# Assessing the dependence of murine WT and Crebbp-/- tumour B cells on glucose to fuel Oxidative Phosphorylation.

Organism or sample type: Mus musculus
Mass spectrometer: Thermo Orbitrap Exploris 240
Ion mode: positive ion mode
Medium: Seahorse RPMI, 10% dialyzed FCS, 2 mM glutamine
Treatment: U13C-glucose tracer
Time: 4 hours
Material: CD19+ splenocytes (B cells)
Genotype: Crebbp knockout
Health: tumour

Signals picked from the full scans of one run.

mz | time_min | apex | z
311.294 | 19.24 | 8.2e4 | -
289.274 | 19.24 | 7.3e4 | -
209.154 | 19.24 | 7.2e4 | -
482.363 | 19.24 | 6.9e4 | -
658.511 | 19.24 | 6.4e4 | -
279.232 | 19.24 | 6.3e4 | -
314.305 | 19.24 | 5.7e4 | -
254.175 | 19.24 | 5.5e4 | -
287.201 | 19.24 | 5.5e4 | -
284.197 | 19.24 | 5.3e4 | -
178.159 | 19.26 | 3.2e5 | 1
421.174 | 19.26 | 1.5e5 | -
193.159 | 19.26 | 1.3e5 | -
447.346 | 19.26 | 1.2e5 | 1
166.975 | 19.26 | 9.9e4 | -
335.158 | 19.26 | 8.8e4 | -
340.357 | 19.26 | 8.1e4 | -
272.258 | 19.26 | 7.8e4 | -
258.206 | 19.26 | 7.2e4 | -
175.148 | 19.26 | 7.0e4 | -
761.220 | 19.26 | 6.8e4 | -
177.055 | 19.26 | 6.3e4 | -
600.468 | 19.26 | 6.3e4 | -
251.154 | 19.26 | 6.0e4 | -
399.107 | 19.26 | 5.9e4 | -
483.409 | 19.26 | 5.7e4 | -
354.036 | 19.26 | 5.5e4 | -
229.191 | 19.26 | 5.5e4 | -
277.155 | 19.26 | 5.4e4 | -
298.163 | 19.26 | 5.3e4 | -
172.133 | 19.28 | 2.9e5 | -
227.201 | 19.28 | 1.6e5 | -
243.149 | 19.28 | 1.6e5 | -
198.128 | 19.28 | 1.2e5 | -
242.211 | 19.28 | 7.7e4 | -
230.118 | 19.28 | 7.2e4 | -
282.279 | 19.28 | 5.5e4 | -
545.999 | 19.28 | 5.3e4 | -
628.195 | 19.28 | 5.3e4 | -
164.143 | 19.29 | 1.0e6 | 1
226.159 | 19.29 | 1.6e5 | -
261.160 | 19.29 | 1.4e5 | -
210.185 | 19.29 | 1.3e5 | -
229.180 | 19.29 | 7.6e4 | -
467.147 | 19.29 | 7.6e4 | -
308.197 | 19.29 | 6.6e4 | -
428.205 | 19.29 | 6.6e4 | -
317.288 | 19.29 | 6.4e4 | -
243.196 | 19.29 | 5.8e4 | -
175.123 | 19.31 | 1.2e6 | -
405.200 | 19.31 | 1.2e6 | -
95.061 | 19.31 | 1.1e6 | -
150.128 | 19.31 | 5.8e5 | -
220.170 | 19.31 | 2.0e5 | -
212.143 | 19.31 | 1.7e5 | -
267.174 | 19.31 | 1.4e5 | -
200.165 | 19.31 | 1.0e5 | -
280.170 | 19.31 | 9.8e4 | -
222.185 | 19.31 | 8.6e4 | -
329.154 | 19.31 | 7.7e4 | -
249.185 | 19.31 | 7.4e4 | -
249.127 | 19.31 | 7.4e4 | -
265.216 | 19.31 | 6.6e4 | -
279.093 | 19.31 | 5.4e4 | -
301.180 | 19.31 | 5.2e4 | -
684.203 | 19.32 | 4.2e5 | 1
758.222 | 19.32 | 2.5e5 | 1
256.059 | 19.32 | 1.3e5 | -
296.052 | 19.32 | 1.1e5 | -
227.212 | 19.32 | 9.8e4 | -
647.459 | 19.32 | 7.0e4 | 1
223.169 | 19.32 | 6.8e4 | -
212.033 | 19.34 | 1.4e5 | -
687.201 | 19.35 | 7.7e4 | -
181.170 | 19.35 | 5.4e4 | -
832.241 | 19.37 | 1.4e5 | 1
180.102 | 19.37 | 9.3e4 | -
311.056 | 19.37 | 6.7e4 | -
96.064 | 19.39 | 5.6e4 | -
291.127 | 19.39 | 5.1e4 | -
232.112 | 19.45 | 4.3e5 | 1
274.274 | 19.47 | 1.5e5 | -
246.243 | 19.48 | 5.5e4 | -
98.071 | 19.56 | 3.7e5 | -
85.076 | 19.56 | 3.4e5 | -
103.087 | 19.56 | 2.9e5 | -
400.888 | 19.56 | 5.6e4 | -
194.102 | 19.58 | 6.0e4 | -
100.074 | 19.61 | 5.1e4 | -
194.085 | 19.64 | 4.7e5 | -
369.348 | 19.64 | 9.7e4 | -
329.280 | 19.64 | 8.9e4 | 1
85.076 | 19.71 | 1.0e6 | -
103.087 | 19.71 | 4.4e5 | -
98.071 | 19.71 | 4.1e5 | -
101.071 | 19.71 | 1.3e5 | -
124.087 | 19.71 | 1.2e5 | -
276.108 | 19.74 | 5.8e4 | -
214.253 | 19.76 | 7.0e4 | -
98.071 | 19.80 | 1.0e6 | -
